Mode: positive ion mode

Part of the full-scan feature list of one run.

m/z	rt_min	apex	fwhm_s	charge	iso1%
338.336	13.79	6.5e0	5	-	-
188.982	13.81	8.1e0	3	-	-
124.967	13.82	9.1e0	4	-	-
154.964	13.83	1.2e1	5	-	-
257.907	13.83	4.1e0	7	-	-
263.892	13.83	4.1e0	4	-	-
108.025	13.83	4.1e0	7	-	-
928.245	13.83	3.0e0	2	-	-
303.893	13.83	3.0e0	3	-	-
108.965	13.83	5.1e0	8	-	-
145.959	13.84	2.1e1	3	-	-
101.011	13.84	1.5e1	4	-	-
167.991	13.84	6.6e0	6	-	-
102.131	13.84	6.1e0	8	-	-
151.981	13.84	3.0e0	3	-	-
552.544	13.85	4.1e0	5	-	-
113.967	13.86	2.2e1	7	-	-
100.015	13.86	1.8e1	8	-	-
114.975	13.86	4.1e0	6	-	-
195.996	13.88	4.1e0	4	-	-
389.831	13.88	4.1e0	6	-	-
658.512	13.89	1.4e1	3	-	-
746.571	13.89	5.1e0	4	-	-
707.520	13.89	1.0e1	4	-	-
702.536	13.89	7.1e0	2	-	-
256.920	13.90	1.1e1	3	-	-
142.988	13.91	2.0e1	4	-	-
751.529	13.91	7.1e0	5	-	-
130.963	13.91	3.0e0	4	-	-
241.889	13.92	3.0e1	9	-	-
114.019	13.92	1.1e1	4	-	-
790.580	13.92	6.1e0	4	-	-
137.967	13.93	1.1e1	12	-	-
117.961	13.93	1.1e1	2	-	-
124.963	13.93	8.1e0	3	-	-
110.522	13.93	7.1e0	13	-	-
113.963	13.94	1.7e1	4	-	-
178.992	13.94	1.0e1	5	-	-
112.973	13.95	1.1e1	4	-	-
102.128	13.96	1.0e1	3	-	-
142.964	13.96	4.1e0	4	-	-
112.517	13.97	2.9e1	6	-	-
114.016	13.97	1.0e1	8	-	-
154.976	13.98	1.6e1	6	-	-
286.921	13.98	1.3e1	6	-	-
101.017	13.99	1.0e1	3	-	-
702.544	13.99	9.1e0	4	-	-
110.937	13.99	3.0e0	4	-	-
145.959	14.00	2.9e1	8	-	-
156.995	14.00	1.3e1	7	-	-
282.909	14.00	1.3e1	4	-	-
215.893	14.00	6.1e0	6	-	-
117.963	14.01	1.7e1	9	-	-
663.459	14.01	1.1e1	4	-	-
113.516	14.01	1.0e1	4	-	-
153.957	14.01	5.6e0	7	-	-
183.956	14.01	5.1e0	5	-	-
110.937	14.01	3.0e0	4	-	-
110.022	14.02	2.4e1	4	-	-
165.993	14.02	2.1e1	7	-	-
128.951	14.02	9.1e0	7	-	-
163.990	14.02	7.1e0	5	-	-
149.026	14.03	7.1e0	4	-	-
100.015	14.04	1.6e1	6	-	-
101.012	14.04	1.0e1	6	-	-
702.530	14.04	7.1e0	4	-	-
115.967	14.05	2.8e1	16	-	-
100.012	14.05	1.5e1	6	-	-
145.959	14.06	3.4e1	17	-	-
223.993	14.06	3.4e1	27	-	-
245.883	14.06	2.6e1	5	-	-
241.883	14.06	2.6e1	4	-	-
443.340	14.06	1.1e1	4	-	-
142.993	14.07	2.1e1	5	-	-
408.366	14.07	6.1e0	3	-	-
111.628	14.07	3.0e0	3	-	-
156.987	14.10	1.3e1	4	-	-
751.533	14.10	1.2e1	8	-	-
355.291	14.10	7.9e0	5	-	-
102.122	14.10	5.1e0	3	-	-
448.239	14.11	7.1e0	6	-	-
614.497	14.11	1.0e1	6	-	-
242.888	14.11	8.1e0	4	-	-
113.967	14.12	1.8e1	6	-	-
178.994	14.12	1.0e1	10	-	-
663.473	14.12	8.1e0	5	-	-
287.918	14.12	3.0e0	5	-	-
165.989	14.13	1.9e1	4	-	-
101.009	14.13	1.2e1	3	-	-
110.973	14.14	4.1e0	5	-	-
142.996	14.15	1.9e1	10	-	-
156.996	14.15	1.2e1	6	-	-
399.307	14.15	8.1e0	6	-	-
110.020	14.16	2.9e1	20	-	-
284.917	14.16	2.5e1	10	-	-
270.104	14.16	2.0e1	2	-	-
112.962	14.16	5.4e0	5	-	-
619.452	14.16	8.1e0	5	-	-
311.266	14.17	2.0e1	5	-	-
102.127	14.17	8.1e0	6	-	-
